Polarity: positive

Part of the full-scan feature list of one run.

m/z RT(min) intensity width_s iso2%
547.134 4.16 2.9e2 5 13
1129.279 4.16 9.8e1 4 -
318.174 4.17 5.5e2 4 -
322.170 4.17 1.2e2 3 -
551.124 4.18 2.4e3 3 9
535.133 4.19 3.9e2 3 -
463.107 4.24 2.2e3 2 -
464.117 4.24 6.6e2 4 -
445.103 4.24 2.3e2 3 -
237.186 4.25 1.0e2 4 -
596.156 4.29 5.4e3 4 9
433.104 4.29 6.8e2 4 -
1242.212 4.29 1.9e2 4 47
1783.463 4.29 9.1e1 2 -
1211.277 4.29 9.1e1 4 -
649.074 4.30 1.7e2 4 -
597.389 4.30 1.5e2 4 -
648.066 4.30 2.2e2 4 -
617.138 4.30 1.6e2 5 -
552.303 4.30 1.1e2 3 -
480.214 4.34 3.2e2 4 -
535.134 4.35 5.1e2 3 -
815.208 4.35 3.0e2 3 19
395.087 4.38 1.6e2 4 -
799.120 4.38 9.5e1 2 -
757.183 4.39 1.3e3 3 12
401.151 4.39 3.2e2 3 -
179.065 4.39 3.1e2 3 -
197.076 4.39 2.0e2 3 -
586.238 4.39 1.7e2 3 -
105.031 4.39 1.5e2 3 -
591.200 4.39 9.9e1 3 -
568.201 4.39 8.9e1 3 -
385.158 4.40 2.0e2 3 -
787.192 4.41 1.7e3 3 14
678.075 4.41 1.8e2 3 -
647.145 4.41 1.4e2 2 -
628.458 4.41 9.5e1 3 -
626.169 4.42 4.8e3 3 9
463.114 4.42 3.0e2 4 -
